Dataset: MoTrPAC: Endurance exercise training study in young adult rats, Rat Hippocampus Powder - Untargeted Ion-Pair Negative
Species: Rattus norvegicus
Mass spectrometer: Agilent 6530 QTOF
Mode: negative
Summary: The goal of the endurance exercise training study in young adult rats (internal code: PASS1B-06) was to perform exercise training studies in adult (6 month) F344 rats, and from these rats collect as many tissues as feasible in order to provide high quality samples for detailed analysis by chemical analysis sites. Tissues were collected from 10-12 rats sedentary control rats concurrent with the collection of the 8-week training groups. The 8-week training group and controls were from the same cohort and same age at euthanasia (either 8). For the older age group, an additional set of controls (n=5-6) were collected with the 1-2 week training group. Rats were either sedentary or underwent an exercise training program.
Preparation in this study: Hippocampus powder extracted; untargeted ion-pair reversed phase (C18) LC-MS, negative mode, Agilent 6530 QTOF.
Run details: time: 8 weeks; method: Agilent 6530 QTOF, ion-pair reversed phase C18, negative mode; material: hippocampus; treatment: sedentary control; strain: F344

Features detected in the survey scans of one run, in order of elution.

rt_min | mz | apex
10.90 | 1072.922 | 9.9e2
10.91 | 1078.930 | 3.2e3
10.91 | 549.952 | 2.9e3
10.91 | 634.930 | 2.4e3
10.93 | 768.181 | 2.3e3
10.93 | 558.901 | 1.2e3
10.93 | 719.907 | 1.2e3
10.93 | 804.885 | 1.1e3
10.93 | 771.949 | 1.1e3
10.93 | 1122.893 | 1.0e3
10.95 | 733.150 | 1.1e3
10.96 | 674.031 | 1.2e3
11.05 | 663.049 | 1.5e3
11.19 | 194.989 | 2.8e3
11.19 | 130.993 | 2.0e3
11.19 | 395.149 | 1.2e3
11.19 | 401.899 | 1.0e3
11.21 | 84.991 | 2.9e3
11.21 | 443.182 | 2.6e3
11.21 | 241.011 | 1.9e3
11.21 | 459.192 | 1.2e3
11.23 | 178.978 | 2.8e3
11.24 | 1146.067 | 3.3e3
11.24 | 112.986 | 2.8e3
11.24 | 1168.051 | 1.2e3
11.26 | 1127.095 | 2.1e3
11.26 | 377.190 | 1.4e3
11.28 | 132.924 | 3.4e3
11.28 | 1082.167 | 3.4e3
11.28 | 1109.127 | 1.9e3
11.28 | 1093.659 | 1.9e3
11.28 | 1104.149 | 1.4e3
11.28 | 1131.105 | 1.1e3
11.28 | 1153.086 | 9.6e2
11.28 | 1122.100 | 9.4e2
11.29 | 535.083 | 1.7e3
11.29 | 131.945 | 1.5e3
11.29 | 838.129 | 1.1e3
11.31 | 1149.078 | 1.0e3
11.31 | 535.088 | 1.0e3
11.34 | 1191.256 | 1.0e3
11.34 | 739.173 | 9.6e2
11.36 | 999.318 | 1.4e3
11.36 | 940.619 | 1.2e3
11.38 | 1015.004 | 1.2e3
11.38 | 908.045 | 1.1e3
11.39 | 259.001 | 1.3e3
11.39 | 116.928 | 1.3e3
11.44 | 656.832 | 1.2e3
11.46 | 162.998 | 9.4e2
11.48 | 830.101 | 1.8e3
11.48 | 226.995 | 1.7e3
11.49 | 231.944 | 1.5e3
11.49 | 913.914 | 1.0e3
11.51 | 399.323 | 2.5e3
11.51 | 119.035 | 1.0e3
11.53 | 366.266 | 3.0e3
11.53 | 372.214 | 2.5e3
11.53 | 402.298 | 1.8e3
11.53 | 339.302 | 1.4e3
11.54 | 910.149 | 1.2e3
11.56 | 612.249 | 2.2e3
11.58 | 99.926 | 1.2e3
11.63 | 808.595 | 9.3e2
11.64 | 100.934 | 1.8e3
11.66 | 212.979 | 4.2e3
11.66 | 168.989 | 2.9e3
11.66 | 477.184 | 2.5e3
11.69 | 141.016 | 1.0e3
11.73 | 115.921 | 2.2e3
11.73 | 161.914 | 1.2e3
11.74 | 571.854 | 1.7e3
11.79 | 1041.044 | 2.5e3
11.79 | 486.876 | 1.5e3
11.79 | 1062.019 | 1.4e3
11.79 | 259.001 | 1.1e3
11.79 | 996.007 | 9.3e2
11.81 | 357.312 | 2.2e3
11.84 | 63.993 | 9.8e2
11.88 | 59.015 | 2.5e3
11.88 | 485.334 | 1.1e3
11.89 | 316.921 | 2.1e3
11.89 | 1081.719 | 1.6e3
11.89 | 1166.696 | 1.6e3
11.89 | 180.990 | 1.6e3
11.96 | 244.986 | 2.3e3
11.96 | 276.992 | 1.4e3
11.96 | 509.189 | 1.2e3
12.01 | 741.809 | 2.1e3
12.03 | 911.764 | 1.6e3
12.06 | 656.831 | 1.8e3
12.08 | 996.741 | 1.9e3
12.08 | 808.598 | 1.2e3
12.09 | 432.272 | 2.8e3
12.11 | 357.312 | 1.3e3
12.13 | 1141.343 | 2.5e3
12.13 | 401.899 | 2.3e3
12.14 | 1163.326 | 1.7e3
12.14 | 826.786 | 1.7e3
12.19 | 554.007 | 1.9e3
12.19 | 595.995 | 1.2e3
12.19 | 119.035 | 1.1e3
12.21 | 472.004 | 1.5e3
12.21 | 387.026 | 1.4e3
12.21 | 474.977 | 1.1e3
12.24 | 547.990 | 1.7e3
12.24 | 389.240 | 1.6e3
12.24 | 629.993 | 1.0e3
12.26 | 463.012 | 3.7e3
12.26 | 587.006 | 2.0e3
12.26 | 703.007 | 1.1e3
12.28 | 545.016 | 2.5e3
12.28 | 465.988 | 2.2e3
12.28 | 621.003 | 1.9e3
12.28 | 627.018 | 1.9e3
12.28 | 381.009 | 1.7e3
12.28 | 580.988 | 1.6e3
12.28 | 671.982 | 1.1e3
12.28 | 217.003 | 1.1e3
12.28 | 541.197 | 9.7e2
12.29 | 430.330 | 1.4e3
12.29 | 705.977 | 1.2e3
12.29 | 623.976 | 1.1e3
12.29 | 632.972 | 9.4e2
12.29 | 427.353 | 9.3e2
12.31 | 225.927 | 2.5e3
12.31 | 539.000 | 1.6e3
12.31 | 744.994 | 1.2e3
12.31 | 456.996 | 1.1e3
12.31 | 498.983 | 1.0e3
12.31 | 583.960 | 1.0e3
12.33 | 507.975 | 1.3e3
12.33 | 589.978 | 1.2e3
12.33 | 299.006 | 1.0e3
12.33 | 665.964 | 9.3e2
12.34 | 374.993 | 9.8e2
12.36 | 565.838 | 1.1e3
12.39 | 422.997 | 1.5e3
12.39 | 669.008 | 1.2e3
12.39 | 243.899 | 1.1e3
12.39 | 395.881 | 9.5e2
12.44 | 505.001 | 1.6e3
12.48 | 414.261 | 1.9e3
12.56 | 294.982 | 1.1e3
12.58 | 879.383 | 1.1e3
12.58 | 650.815 | 9.7e2
12.61 | 514.282 | 9.5e2
12.64 | 512.268 | 2.3e3
12.66 | 112.986 | 1.6e3
12.68 | 1075.703 | 9.8e2
12.68 | 719.017 | 9.6e2
12.69 | 484.375 | 1.2e3
12.69 | 733.029 | 9.4e2
12.69 | 651.027 | 9.4e2
12.71 | 641.043 | 1.2e3
12.71 | 463.019 | 1.0e3
12.71 | 659.040 | 9.9e2
12.76 | 627.025 | 1.5e3
12.76 | 390.001 | 1.1e3
12.76 | 905.747 | 9.5e2
12.77 | 990.724 | 9.6e2
12.79 | 707.037 | 1.0e3
12.81 | 595.996 | 1.2e3
12.81 | 545.024 | 1.1e3
12.81 | 474.234 | 1.1e3
12.81 | 737.030 | 9.4e2
12.84 | 701.028 | 1.0e3
12.86 | 579.032 | 1.3e3
12.86 | 709.028 | 1.1e3
12.86 | 431.287 | 9.8e2
12.87 | 474.978 | 1.1e3
12.87 | 677.027 | 1.0e3
12.87 | 507.376 | 9.7e2
12.89 | 115.921 | 1.2e3
12.89 | 633.039 | 1.2e3
12.89 | 609.027 | 1.2e3
12.89 | 425.338 | 1.2e3
12.89 | 595.029 | 1.1e3
12.89 | 563.020 | 1.1e3
12.89 | 601.036 | 1.1e3
12.91 | 609.047 | 1.1e3
12.91 | 647.033 | 1.1e3
12.91 | 543.040 | 9.7e2
12.94 | 637.029 | 1.3e3
12.94 | 513.993 | 1.0e3
12.96 | 759.032 | 1.0e3
12.96 | 589.040 | 9.8e2
12.97 | 655.038 | 1.4e3
12.97 | 699.028 | 1.1e3
12.97 | 673.032 | 1.1e3
12.99 | 593.036 | 1.6e3
12.99 | 705.038 | 1.4e3
12.99 | 721.023 | 1.4e3
12.99 | 607.030 | 1.4e3
12.99 | 669.039 | 1.3e3
12.99 | 761.035 | 1.2e3
12.99 | 791.039 | 1.2e3
12.99 | 555.354 | 1.1e3
12.99 | 575.032 | 1.1e3
13.01 | 558.328 | 2.3e3
13.01 | 428.275 | 1.1e3
13.02 | 613.029 | 1.3e3
13.02 | 803.038 | 1.0e3
13.04 | 733.040 | 1.5e3
13.04 | 749.055 | 1.3e3
13.04 | 723.033 | 1.1e3
13.04 | 807.037 | 9.2e2
13.06 | 833.040 | 1.5e3
13.06 | 755.041 | 1.5e3
13.06 | 715.031 | 1.4e3
13.06 | 813.041 | 1.3e3
13.06 | 639.025 | 1.2e3
13.06 | 591.038 | 1.2e3
13.06 | 581.017 | 1.1e3
13.06 | 789.032 | 1.0e3
13.07 | 753.042 | 1.2e3
13.07 | 847.051 | 1.1e3
13.07 | 823.048 | 1.0e3
13.09 | 735.039 | 1.5e3
13.09 | 693.033 | 1.4e3
13.09 | 699.040 | 1.4e3
13.09 | 713.039 | 1.2e3
13.11 | 59.015 | 3.4e3
13.11 | 643.038 | 1.8e3
13.11 | 707.041 | 1.3e3
13.11 | 579.040 | 1.2e3
13.11 | 555.009 | 1.2e3
13.11 | 537.017 | 1.1e3
13.11 | 597.046 | 1.1e3
13.11 | 873.038 | 1.1e3
13.11 | 343.261 | 9.5e2
13.11 | 738.045 | 9.4e2
13.12 | 955.974 | 1.8e3
13.12 | 721.036 | 1.4e3
13.12 | 511.019 | 1.3e3
13.12 | 799.034 | 1.1e3
13.12 | 545.029 | 1.0e3
13.14 | 378.154 | 2.3e3
13.14 | 835.040 | 1.6e3
13.14 | 709.037 | 1.5e3
13.14 | 771.039 | 1.4e3
13.14 | 401.338 | 1.4e3
13.14 | 621.033 | 1.3e3
13.14 | 505.011 | 1.2e3
13.14 | 651.045 | 1.2e3
13.14 | 567.022 | 1.1e3
13.14 | 676.042 | 1.1e3
13.14 | 658.028 | 9.6e2
13.16 | 375.180 | 2.0e3
13.16 | 581.030 | 1.5e3
13.16 | 631.037 | 1.5e3
13.16 | 611.032 | 1.5e3
13.16 | 863.044 | 1.1e3
13.16 | 457.182 | 1.0e3
13.17 | 356.171 | 3.0e3
13.17 | 293.176 | 2.8e3
13.17 | 663.039 | 2.1e3
13.17 | 619.036 | 1.6e3
13.17 | 731.042 | 1.4e3
13.17 | 543.031 | 1.4e3
13.17 | 726.045 | 1.3e3
13.17 | 805.036 | 1.2e3
13.17 | 919.046 | 1.0e3
13.17 | 617.039 | 1.0e3
13.17 | 720.056 | 9.9e2
13.17 | 844.035 | 9.6e2
13.19 | 633.041 | 2.1e3
13.19 | 769.041 | 1.9e3
13.19 | 721.047 | 1.8e3
13.19 | 629.039 | 1.6e3
13.19 | 755.052 | 1.5e3
13.19 | 603.036 | 1.0e3
13.19 | 642.045 | 9.9e2
13.19 | 592.028 | 9.5e2
13.21 | 733.053 | 1.4e3
13.21 | 625.039 | 1.4e3
13.21 | 859.052 | 1.3e3
13.21 | 787.047 | 1.2e3
13.21 | 603.026 | 1.2e3
13.21 | 549.017 | 1.1e3
13.21 | 515.016 | 9.9e2
13.21 | 595.996 | 9.6e2
13.22 | 671.042 | 2.2e3
13.22 | 791.044 | 1.6e3
13.22 | 685.047 | 1.6e3
13.22 | 593.026 | 1.6e3
13.22 | 693.041 | 1.5e3
13.22 | 569.027 | 1.4e3
13.22 | 945.058 | 1.1e3
13.22 | 591.031 | 1.1e3
13.22 | 708.030 | 9.9e2
13.24 | 759.040 | 1.8e3
13.24 | 675.035 | 1.8e3
13.24 | 627.030 | 1.7e3
13.24 | 779.042 | 1.6e3
13.24 | 803.044 | 1.6e3
13.24 | 895.051 | 1.5e3
13.24 | 597.030 | 1.3e3
13.24 | 563.033 | 1.2e3
13.24 | 824.059 | 9.6e2
13.26 | 587.020 | 1.6e3
13.26 | 853.036 | 1.5e3
13.26 | 839.040 | 1.5e3
13.26 | 953.054 | 1.4e3
13.26 | 969.051 | 9.4e2
13.27 | 631.028 | 1.8e3
13.27 | 681.038 | 1.6e3
13.27 | 667.042 | 1.4e3
13.27 | 923.054 | 1.1e3
13.27 | 879.064 | 9.8e2
13.27 | 826.028 | 9.5e2
13.29 | 639.035 | 1.7e3
13.29 | 737.040 | 1.7e3
13.29 | 665.042 | 1.4e3
13.29 | 583.038 | 1.4e3
13.29 | 865.046 | 1.2e3
13.31 | 739.035 | 1.7e3
13.32 | 775.056 | 1.7e3
13.32 | 649.040 | 1.6e3
13.32 | 801.035 | 1.4e3
13.32 | 909.057 | 1.3e3
13.32 | 941.055 | 1.1e3
13.32 | 860.069 | 9.7e2
13.34 | 735.049 | 1.9e3
13.34 | 671.032 | 1.9e3
13.34 | 653.042 | 1.9e3
13.34 | 811.057 | 1.3e3
13.34 | 788.053 | 1.2e3
13.34 | 943.055 | 1.2e3
13.34 | 696.039 | 1.0e3
13.36 | 873.050 | 1.7e3
13.36 | 689.043 | 1.7e3
13.36 | 625.037 | 1.7e3
13.36 | 561.034 | 1.2e3
13.36 | 818.060 | 1.1e3
13.36 | 628.035 | 1.1e3
13.36 | 601.322 | 9.6e2
13.37 | 677.030 | 2.4e3
13.37 | 703.046 | 1.9e3
13.37 | 699.040 | 1.6e3
13.37 | 645.035 | 1.6e3
13.37 | 895.073 | 1.6e3
13.37 | 915.070 | 1.4e3
13.37 | 599.020 | 1.2e3
13.39 | 665.031 | 2.3e3
13.39 | 745.033 | 2.1e3
13.39 | 661.033 | 2.0e3
13.39 | 893.058 | 1.5e3
13.39 | 889.046 | 1.4e3
13.39 | 752.059 | 1.4e3
13.39 | 826.047 | 1.2e3
13.39 | 603.037 | 1.2e3
13.39 | 963.053 | 1.2e3
13.39 | 947.050 | 1.1e3
13.39 | 698.042 | 1.1e3
13.39 | 545.017 | 1.1e3
13.39 | 161.914 | 1.0e3
13.39 | 740.055 | 9.4e2
13.41 | 673.038 | 2.1e3
13.41 | 647.038 | 2.0e3
13.41 | 709.044 | 2.0e3
13.41 | 885.051 | 1.6e3
13.41 | 617.028 | 1.6e3
13.41 | 569.019 | 1.5e3
13.41 | 724.030 | 1.3e3
13.41 | 871.048 | 1.3e3
13.41 | 722.035 | 1.1e3
13.41 | 630.021 | 1.1e3
13.41 | 646.050 | 9.4e2
13.42 | 819.051 | 2.4e3
13.42 | 687.030 | 2.1e3
13.42 | 469.028 | 1.7e3
13.42 | 621.031 | 1.5e3
13.42 | 662.032 | 1.3e3
13.42 | 694.058 | 1.2e3
13.42 | 541.022 | 1.2e3
13.42 | 844.048 | 1.0e3
13.44 | 675.032 | 2.8e3
13.44 | 775.037 | 2.3e3
13.44 | 697.037 | 2.3e3
13.44 | 765.049 | 2.3e3
13.44 | 633.034 | 2.3e3
13.44 | 783.052 | 2.3e3
13.44 | 651.037 | 2.0e3
13.44 | 811.042 | 2.0e3
13.44 | 869.056 | 2.0e3
13.44 | 847.050 | 2.0e3
13.44 | 613.029 | 1.9e3
13.44 | 667.035 | 1.8e3
13.44 | 799.051 | 1.8e3
13.44 | 551.031 | 1.8e3
13.44 | 657.040 | 1.7e3
13.44 | 851.050 | 1.7e3
13.44 | 573.022 | 1.5e3
13.44 | 664.028 | 1.4e3
13.44 | 666.038 | 1.4e3
13.44 | 842.041 | 1.4e3
13.44 | 879.062 | 1.4e3
13.44 | 921.060 | 1.3e3
13.44 | 760.042 | 1.3e3
